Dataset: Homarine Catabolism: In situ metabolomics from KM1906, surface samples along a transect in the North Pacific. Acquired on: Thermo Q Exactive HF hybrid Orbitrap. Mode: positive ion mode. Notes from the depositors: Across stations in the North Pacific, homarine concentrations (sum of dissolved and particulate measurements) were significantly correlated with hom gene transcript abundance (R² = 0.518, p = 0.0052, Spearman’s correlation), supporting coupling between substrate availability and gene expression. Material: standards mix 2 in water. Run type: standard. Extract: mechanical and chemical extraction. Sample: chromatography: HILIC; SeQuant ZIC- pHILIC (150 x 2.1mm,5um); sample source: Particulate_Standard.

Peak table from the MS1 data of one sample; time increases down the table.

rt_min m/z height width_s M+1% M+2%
20.78 137.056 3.0e4 17 - -
20.79 95.546 4.4e4 20 - -
20.79 159.065 4.1e4 40 - -
20.81 199.006 1.3e5 530 - -
20.81 227.256 4.6e4 8 - -
20.81 167.107 3.7e4 42 - -
20.81 110.060 3.2e4 14 - -
20.82 77.039 7.4e4 15 - -
20.82 96.056 4.8e4 20 - -
20.82 188.923 4.1e4 60 - -
20.82 180.073 3.4e4 10 - -
20.82 144.138 2.8e4 21 - -
20.84 101.985 9.8e4 150 - -
20.84 144.052 6.4e4 31 - -
20.84 167.013 3.4e4 13 - -
20.84 122.072 2.8e4 8 - -
20.85 239.985 9.4e4 97 - -
20.85 368.098 5.6e4 20 - -
20.85 123.396 3.1e4 37 - -
20.87 329.964 5.1e4 99 - -
20.87 159.008 4.2e4 40 - -
20.87 230.065 2.9e4 5 - -
20.87 125.096 2.8e4 24 - -
20.88 90.526 1.1e5 80 - -
20.88 392.288 4.1e4 25 - -
20.88 206.934 3.0e4 12 - -
20.88 242.996 2.9e4 8 - -
20.90 190.050 3.7e4 49 - -
20.90 141.114 3.5e4 12 - -
20.90 498.916 3.1e4 10 - -
20.90 153.091 2.9e4 4 - -
20.91 416.979 5.1e4 43 - -
20.91 134.964 3.2e4 29 - -
20.91 130.086 3.2e4 9 - -
20.91 543.941 3.2e4 14 - -
20.93 216.095 9.1e4 23 - -
20.93 396.970 7.1e4 73 - -
20.93 260.009 3.9e4 34 - -
20.93 177.026 3.3e4 17 - -
20.93 104.050 2.8e4 8 - -
20.93 98.978 2.8e4 7 - -
20.94 99.532 6.7e4 22 - -
20.94 243.016 4.2e4 69 - -
20.94 199.053 3.2e4 13 - -
20.96 523.896 4.5e4 10 - -
20.96 228.019 3.7e4 22 - -
20.97 185.026 6.9e4 61 - -
20.97 104.107 4.7e4 43 - -
20.97 116.071 4.2e4 7 - -
20.97 126.066 4.0e4 42 - -
20.97 189.160 3.7e4 10 - -
20.97 73.065 2.9e4 9 - -
20.99 91.030 3.7e4 12 - -
21.00 103.051 1.7e5 153 - -
21.00 141.091 3.0e4 12 - -
21.00 151.112 3.0e4 16 - -
21.02 230.085 4.4e4 88 - -
21.02 102.128 3.4e4 28 - -
21.03 137.984 7.0e4 116 - -
21.03 227.254 5.7e4 21 - -
21.03 234.134 4.1e4 9 - -
21.03 136.997 3.3e4 11 - -
21.03 99.988 3.2e4 10 - -
21.03 133.967 3.1e4 10 - -
21.03 101.060 3.0e4 7 - -
21.05 183.033 4.0e4 150 - -
21.05 73.077 3.4e4 11 - -
21.05 497.919 3.3e4 7 - -
21.06 96.053 3.7e4 24 - -
21.06 153.033 3.2e4 6 - -
21.06 171.138 2.9e4 19 - -
21.08 213.077 3.4e4 34 - -
21.09 212.986 4.6e4 21 - -
21.09 247.960 4.1e4 24 - -
21.09 227.024 3.4e4 37 - -
21.09 172.153 3.2e4 7 - -
21.09 98.985 2.9e4 8 - -
21.11 603.894 3.5e4 19 - -
21.11 97.065 2.9e4 19 - -
21.12 120.033 9.2e4 161 - -
21.12 77.039 6.5e4 8 - -
21.12 115.095 6.0e4 66 - -
21.12 227.257 5.1e4 23 - -
21.12 169.122 3.4e4 10 - -
21.15 85.077 7.3e4 5 - -
21.15 544.939 4.3e4 31 - -
21.15 269.035 4.3e4 12 - -
21.15 126.035 4.2e4 115 - -
21.15 136.000 4.1e4 6 - -
21.15 502.915 3.6e4 16 - -
21.17 77.039 6.0e4 6 - -
21.17 257.933 4.2e4 16 - -
21.17 136.997 3.7e4 29 - -
21.17 438.998 3.5e4 49 - -
21.17 117.989 2.9e4 16 - -
21.17 123.396 2.8e4 29 - -
21.18 271.275 3.5e4 14 - -
21.18 242.996 3.1e4 14 - -
21.18 79.019 3.0e4 10 - -
21.20 173.081 3.9e4 14 - -
21.20 102.029 3.6e4 80 - -
21.20 159.975 3.3e4 14 - -
21.20 324.077 3.2e4 20 - -
21.20 122.072 3.0e4 23 - -
21.21 104.050 3.9e4 16 - -
21.21 327.001 3.3e4 11 - -
21.23 144.138 3.0e4 17 - -
21.24 157.134 2.9e4 24 - -
21.24 174.993 2.9e4 24 - -
21.26 525.895 2.8e4 7 - -
21.27 116.989 9.4e4 47 - -
21.27 116.071 4.4e4 12 - -
21.29 214.971 4.3e4 55 - -
21.29 228.232 4.1e4 65 - -
21.29 116.953 3.5e4 8 - -
21.29 84.045 3.5e4 10 - -
21.29 99.067 3.5e4 42 - -
21.29 101.060 3.2e4 31 - -
21.29 201.021 3.1e4 21 - -
21.29 213.077 2.9e4 6 - -
21.30 91.543 9.1e4 48 - -
21.30 142.048 5.7e4 55 - -
21.32 239.964 3.4e4 39 - -
21.32 183.036 3.3e4 4 - -
21.33 199.053 4.0e4 9 - -
21.35 314.002 1.7e5 475 - -
21.35 167.107 3.1e4 18 - -
21.36 270.012 1.2e5 261 - -
21.36 503.913 5.4e4 23 - -
21.36 197.995 4.7e4 48 - -
21.36 499.952 4.2e4 67 - -
21.36 254.999 3.5e4 58 - -
21.36 462.147 3.3e4 8 - -
21.38 190.957 1.4e5 240 - -
21.38 96.958 9.4e4 224 - -
21.38 100.087 3.2e4 21 - -
21.39 502.915 5.0e4 43 - -
21.39 398.968 3.3e4 6 - -
21.41 140.067 5.3e4 101 - -
21.41 227.255 4.8e4 17 - -
21.41 98.978 4.7e4 27 - -
21.41 71.030 3.4e4 15 - -
21.41 137.056 2.9e4 9 - -
21.42 140.997 1.3e5 80 - -
21.42 218.003 5.5e4 19 - -
21.42 454.961 4.3e4 83 - -
21.42 141.091 3.3e4 38 - -
21.44 176.026 1.5e5 122 - -
21.44 352.980 6.8e4 69 - -
21.44 83.039 5.2e4 8 - -
21.44 500.949 4.8e4 129 - -
21.44 289.984 4.8e4 32 - -
21.44 497.919 2.9e4 11 - -
21.44 65.012 2.8e4 5 - -
21.46 83.536 9.5e4 61 - -
21.46 232.984 8.5e4 92 - -
21.46 605.894 3.0e4 6 - -
21.46 353.982 2.8e4 7 - -
21.47 73.532 1.2e5 59 - -
21.47 208.967 4.6e4 90 - -
21.49 243.017 5.5e4 43 - -
21.49 139.112 3.3e4 12 - -
21.49 180.073 3.0e4 7 - -
21.50 85.077 1.3e5 4 - -
21.50 103.087 4.2e4 13 - -
21.50 343.296 3.3e4 26 - -
21.50 140.082 3.1e4 11 - -
21.52 192.954 4.5e4 56 - -
21.55 242.020 6.6e4 6 - -
21.55 202.040 3.5e4 13 - -
21.55 260.009 3.1e4 13 - -
21.55 104.050 3.1e4 16 - -
21.55 324.077 2.9e4 7 - -
21.56 99.971 3.4e4 33 - -
21.56 498.917 3.0e4 6 - -
21.56 523.896 2.9e4 19 - -
21.58 134.999 1.3e5 27 - -
21.58 501.914 7.3e4 35 - -
21.58 145.934 4.8e4 59 - -
21.58 241.999 3.5e4 14 - -
21.58 161.041 3.4e4 11 - -
21.58 123.117 3.2e4 23 - -
21.59 132.966 1.9e5 160 - -
21.59 153.033 3.3e4 8 - -
21.59 278.995 2.9e4 5 - -
21.61 603.894 4.2e4 14 - -
21.61 102.536 2.8e4 6 - -
21.62 91.543 9.4e4 29 - -
21.62 350.017 3.4e4 33 - -
21.62 141.014 3.2e4 22 - -
21.62 174.993 3.1e4 14 - -
21.64 132.102 5.9e4 31 - -
21.64 90.092 5.6e4 61 - -
21.64 392.288 5.2e4 34 - -
21.64 398.968 3.9e4 24 - -
21.64 412.948 3.4e4 7 - -
21.64 225.037 3.1e4 14 - -
21.64 104.107 2.8e4 5 - -
21.65 95.061 8.8e4 13 - -
21.65 77.039 8.7e4 29 - -
21.65 85.051 7.9e4 9 - -
21.65 144.031 6.2e4 23 - -
21.65 84.056 5.0e4 52 - -
21.65 145.028 4.3e4 80 - -
21.65 159.022 4.1e4 7 - -
21.65 267.977 4.0e4 119 - -
21.67 112.062 1.5e5 18 - -
21.67 184.057 9.4e4 33 - -
21.67 70.066 8.7e4 20 - -
21.67 224.037 8.5e4 42 - -
21.67 542.941 5.9e4 50 54 -
21.67 96.056 4.9e4 7 - -
21.67 120.056 4.6e4 9 - -
21.67 199.053 3.5e4 10 - -
21.67 73.040 3.3e4 32 - -
21.67 116.953 3.2e4 15 - -
21.67 112.076 3.2e4 8 - -
21.67 128.019 2.8e4 13 - -
21.68 157.028 1.9e5 471 - -
21.68 106.038 5.3e4 5 - -
21.68 96.081 3.9e4 45 - -
21.68 219.990 3.2e4 17 - -
21.68 130.086 3.1e4 22 - -
21.68 137.056 3.1e4 14 - -
21.68 109.076 2.8e4 19 - -
21.70 212.938 6.7e4 33 - -
21.70 261.006 4.2e4 47 - -
21.70 134.964 3.9e4 21 - -
21.70 100.040 3.8e4 9 - -
21.70 192.062 2.9e4 8 - -
21.71 159.016 1.8e5 218 - -
21.71 182.024 1.7e5 99 - -
21.71 247.961 4.0e4 39 - -
21.71 215.019 3.9e4 61 - -
21.71 439.995 3.9e4 16 - -
21.71 84.064 3.6e4 6 - -
21.71 260.009 2.9e4 17 - -
21.73 167.047 1.8e5 54 - -
21.73 159.008 5.2e4 17 - -
21.73 208.967 4.1e4 18 - -
21.73 157.134 3.3e4 14 - -
21.73 290.269 3.0e4 14 - -
21.74 159.062 8.7e4 115 - -
21.74 221.023 7.5e4 64 - -
21.74 104.908 7.2e4 76 - -
21.74 99.988 4.0e4 45 - -
21.74 126.066 3.2e4 10 - -
21.74 115.076 3.2e4 9 - -
21.76 86.061 1.1e5 89 - -
21.76 143.055 8.4e4 232 - -
21.76 183.034 4.9e4 28 - -
21.76 184.170 4.0e4 22 - -
21.76 98.990 3.4e4 9 - -
21.76 254.999 3.4e4 16 - -
21.76 227.024 3.1e4 16 - -
21.77 125.020 1.3e5 52 - -
21.77 156.983 1.3e5 348 - -
21.77 165.051 7.3e4 31 - -
21.77 77.039 5.4e4 5 - -
21.77 227.259 5.1e4 29 - -
21.77 236.953 3.8e4 37 - -
21.77 316.000 3.0e4 24 - -
21.79 151.035 1.8e5 230 - -
21.79 73.532 1.2e5 13 - -
21.79 101.028 7.4e4 25 - -
21.79 243.032 3.3e4 8 - -
21.80 99.041 4.8e4 53 - -
21.80 144.138 3.1e4 16 - -
21.80 123.941 3.0e4 11 - -
21.80 101.022 2.9e4 8 - -
21.82 222.057 8.8e4 19 - -
21.82 452.928 3.0e4 9 - -
21.83 370.991 4.9e4 10 - -
21.83 647.885 4.6e4 11 - -
21.83 165.114 4.5e4 24 - -
21.85 216.006 1.2e5 130 - -
21.85 327.001 4.7e4 36 - -
21.85 171.138 2.8e4 8 - -
21.86 225.207 3.7e4 18 - -
21.86 180.073 3.7e4 6 - -
21.86 324.077 3.6e4 12 - -
21.86 136.000 3.5e4 7 - -
21.86 73.065 3.0e4 29 - -
21.88 83.039 4.4e4 9 - -
21.88 177.026 4.3e4 46 - -
21.88 183.078 3.3e4 11 - -
21.88 140.017 2.9e4 13 - -
21.88 98.978 2.9e4 5 - -
21.89 173.081 3.2e4 13 - -
21.91 603.894 3.4e4 16 - -
21.91 104.050 3.0e4 7 - -
21.92 143.040 6.5e4 110 - -
21.92 192.062 3.5e4 5 - -
